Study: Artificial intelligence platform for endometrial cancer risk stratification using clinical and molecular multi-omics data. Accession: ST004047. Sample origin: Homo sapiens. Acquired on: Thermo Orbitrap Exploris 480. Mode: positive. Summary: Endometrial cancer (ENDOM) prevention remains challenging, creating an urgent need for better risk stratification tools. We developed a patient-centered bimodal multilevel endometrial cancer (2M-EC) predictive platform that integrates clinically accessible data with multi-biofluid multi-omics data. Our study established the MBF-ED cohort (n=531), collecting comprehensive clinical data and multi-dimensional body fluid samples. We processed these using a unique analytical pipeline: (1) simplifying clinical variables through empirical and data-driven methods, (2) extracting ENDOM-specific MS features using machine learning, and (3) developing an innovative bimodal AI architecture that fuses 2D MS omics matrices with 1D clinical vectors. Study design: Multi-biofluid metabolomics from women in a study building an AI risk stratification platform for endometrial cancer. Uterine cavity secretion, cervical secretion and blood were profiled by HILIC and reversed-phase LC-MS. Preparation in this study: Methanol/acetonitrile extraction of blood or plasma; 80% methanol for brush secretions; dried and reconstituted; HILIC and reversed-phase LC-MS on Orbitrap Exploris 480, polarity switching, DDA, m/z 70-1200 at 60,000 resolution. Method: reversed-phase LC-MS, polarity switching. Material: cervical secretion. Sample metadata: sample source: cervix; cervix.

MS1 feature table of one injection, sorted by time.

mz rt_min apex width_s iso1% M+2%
1000.693 4.04 4.1e5 4 - -
111.080 4.04 3.4e5 7 - -
245.100 4.04 3.2e5 22 - -
676.350 4.04 3.1e5 5 - -
431.250 4.04 2.8e5 3 - -
237.110 4.04 2.7e5 15 - -
279.134 4.04 2.7e5 5 - -
197.001 4.05 1.3e6 125 - -
1002.697 4.05 8.9e5 5 - -
1008.683 4.05 4.9e5 3 80 -
218.076 4.05 4.7e5 3 - -
516.301 4.05 3.4e5 3 - -
480.309 4.05 3.1e5 5 - -
195.054 4.05 3.0e5 67 - -
556.792 4.05 2.8e5 4 - -
298.097 4.06 1.9e6 4 - -
247.165 4.06 8.4e5 5 - -
258.131 4.06 6.4e5 5 - -
490.285 4.06 4.6e5 4 - -
849.409 4.06 2.7e5 3 - -
844.769 4.06 2.3e5 3 - -
481.262 4.07 3.3e6 3 23 -
177.043 4.07 2.8e6 104 7 -
459.280 4.07 2.1e6 3 23 -
138.092 4.07 1.1e6 4 - -
497.236 4.07 1.1e6 3 - -
430.266 4.07 9.6e5 3 - -
86.060 4.07 6.6e5 18 - -
287.100 4.07 5.9e5 4 - -
265.118 4.07 5.0e5 4 - -
495.241 4.07 3.4e5 3 - -
1010.290 4.07 2.8e5 5 - -
453.234 4.08 7.9e5 3 - -
487.216 4.08 4.3e5 4 - -
358.243 4.08 4.0e5 4 - -
252.121 4.08 4.0e5 3 - -
526.323 4.08 4.0e5 6 - -
502.322 4.08 3.4e5 5 - -
217.130 4.08 3.3e5 7 - -
707.883 4.08 2.8e5 4 - -
452.248 4.08 2.5e5 3 - -
242.136 4.09 1.8e6 7 - -
476.225 4.09 1.8e6 4 58 -
263.139 4.09 1.2e6 5 - -
182.115 4.09 9.8e5 3 - -
492.277 4.09 4.6e5 3 - -
470.296 4.09 3.7e5 3 - -
142.123 4.09 3.5e5 3 - -
160.133 4.09 3.4e5 3 - -
549.288 4.09 3.2e5 5 - -
628.377 4.09 3.1e5 3 - -
125.096 4.09 2.8e5 3 - -
823.595 4.11 9.8e5 3 78 -
750.324 4.11 8.0e5 3 97 -
257.100 4.11 6.6e5 3 - -
283.163 4.11 4.6e5 4 - -
220.154 4.11 3.8e5 6 - -
705.937 4.11 3.3e5 4 - -
706.369 4.11 3.1e5 6 - -
285.121 4.11 2.8e5 5 - -
289.162 4.11 2.8e5 9 - -
122.019 4.11 2.6e5 78 - -
988.313 4.12 1.0e6 4 - -
617.948 4.12 5.8e5 5 - -
823.427 4.12 5.0e5 4 143 -
988.513 4.12 4.5e5 5 - -
706.226 4.12 4.3e5 6 - -
560.328 4.12 4.1e5 4 - -
618.323 4.12 3.4e5 5 - -
705.793 4.12 3.3e5 6 - -
589.319 4.12 2.3e5 4 - -
988.111 4.13 9.0e5 5 - -
157.170 4.13 7.9e5 8 - -
275.143 4.13 7.4e5 4 - -
534.312 4.13 5.3e5 3 - -
726.646 4.13 5.0e5 3 - -
618.073 4.13 4.6e5 6 - -
100.076 4.13 3.8e5 11 - -
988.714 4.13 3.6e5 6 - -
169.990 4.13 3.4e5 72 - -
525.288 4.14 2.3e6 3 22 -
90.526 4.14 1.8e6 17 - -
193.143 4.14 1.4e6 7 - -
503.306 4.14 1.2e6 3 30 -
117.091 4.14 1.2e6 7 - -
541.262 4.14 8.1e5 3 43 -
987.911 4.14 6.9e5 4 - -
231.099 4.14 4.6e5 7 - -
291.112 4.14 4.4e5 7 - -
651.305 4.14 3.5e5 3 - -
536.271 4.14 3.0e5 3 - -
223.064 4.14 2.5e5 17 - -
234.170 4.14 2.4e5 4 - -
80.050 4.15 1.9e6 43 - -
209.115 4.15 1.6e6 3 - -
240.121 4.15 1.5e6 4 - -
200.128 4.15 7.8e5 3 - -
107.086 4.15 6.5e5 4 - -
256.152 4.15 6.0e5 6 - -
151.112 4.15 5.3e5 3 - -
727.313 4.15 4.0e5 3 - -
169.122 4.15 2.4e5 3 - -
383.732 4.16 4.8e5 3 - -
402.269 4.16 4.7e5 3 - -
498.303 4.16 4.1e5 4 - -
713.934 4.16 4.1e5 7 - -
725.366 4.16 4.0e5 3 87 -
536.304 4.16 3.3e5 4 - -
546.349 4.16 3.3e5 9 61 -
717.705 4.17 1.6e6 4 101 -
538.781 4.17 1.3e6 3 - -
538.530 4.17 1.1e6 4 99 -
530.769 4.17 6.8e5 4 61 -
909.214 4.17 3.9e5 3 - -
267.121 4.17 2.8e5 19 - -
468.246 4.17 2.6e5 6 - -
524.335 4.17 2.6e5 9 - -
82.537 4.18 2.0e6 6 - -
86.097 4.18 1.6e6 42 - -
362.241 4.18 1.3e6 3 22 -
340.260 4.18 8.2e5 3 35 -
472.961 4.18 6.8e5 3 60 -
604.354 4.18 5.6e5 4 - -
727.357 4.18 4.0e5 3 75 -
683.853 4.18 3.5e5 3 - -
881.462 4.18 3.3e5 6 53 -
485.241 4.18 3.1e5 3 54 -
609.309 4.18 2.6e5 3 - -
569.314 4.19 2.1e6 4 28 -
547.332 4.19 8.7e5 3 - -
603.298 4.19 6.3e5 4 63 -
302.207 4.19 5.7e5 4 - -
578.338 4.19 4.4e5 4 - -
317.184 4.19 3.9e5 4 - -
583.294 4.19 2.7e5 3 - -
333.188 4.19 2.5e5 8 - -
308.179 4.20 5.9e5 4 41 -
279.171 4.20 5.5e5 6 - -
585.288 4.20 5.1e5 3 38 -
633.360 4.20 4.4e5 4 - -
539.283 4.20 4.2e5 4 - -
601.822 4.20 3.3e5 3 - -
218.139 4.20 2.6e5 6 - -
243.134 4.22 2.7e6 4 13 -
265.116 4.22 7.7e5 5 - -
514.322 4.22 2.8e5 7 - -
132.102 4.22 2.5e5 19 - -
378.146 4.22 2.5e5 3 - -
550.791 4.22 2.3e5 3 - -
587.802 4.23 5.3e5 4 58 -
685.286 4.23 4.0e5 3 42 -
197.128 4.23 3.8e5 5 - -
558.349 4.23 2.8e5 6 - -
347.124 4.23 2.5e5 5 - -
90.526 4.24 1.7e6 5 - -
648.380 4.24 5.9e5 3 - -
446.296 4.24 4.3e5 3 - -
329.157 4.24 3.9e5 6 - -
593.747 4.24 3.5e5 3 67 -
489.256 4.24 2.9e5 3 - -
653.335 4.24 2.5e5 3 - -
434.586 4.24 2.3e5 3 - -
82.537 4.25 1.9e6 9 - -
613.340 4.25 1.3e6 4 29 -
88.023 4.25 1.1e6 3 - -
503.289 4.25 5.0e5 3 35 -
629.314 4.25 4.6e5 3 56 -
622.364 4.25 4.5e5 4 - -
884.243 4.25 3.8e5 7 - -
568.362 4.25 3.3e5 3 - -
737.204 4.25 3.1e5 2 - -
885.044 4.25 2.6e5 9 - -
533.729 4.26 6.4e5 5 60 -
884.445 4.26 6.1e5 5 - -
884.644 4.26 5.7e5 3 - -
591.358 4.26 4.8e5 3 - -
704.346 4.26 4.5e5 3 - -
109.065 4.26 3.8e5 19 - -
590.375 4.26 3.2e5 8 - -
296.183 4.26 2.7e5 3 - -
123.117 4.27 1.9e6 3 10 -
563.282 4.27 2.9e5 5 - -
523.059 4.27 2.8e5 3 - -
107.086 4.28 1.3e6 4 - -
141.005 4.28 6.4e5 110 - -
151.112 4.28 4.7e5 5 - -
692.406 4.28 4.5e5 4 - -
91.054 4.28 3.3e5 6 - -
621.289 4.28 3.2e5 4 68 -
635.384 4.29 4.5e5 3 - -
656.414 4.29 2.5e5 8 - -
74.060 4.31 2.8e6 4 - -
116.986 4.31 2.1e6 56 - -
657.367 4.31 1.0e6 3 37 -
318.196 4.31 9.1e5 3 30 -
326.709 4.31 7.9e5 3 - -
490.322 4.31 4.5e5 4 - -
673.340 4.31 3.7e5 5 - -
666.391 4.31 2.5e5 3 - -
269.136 4.32 1.4e6 5 - -
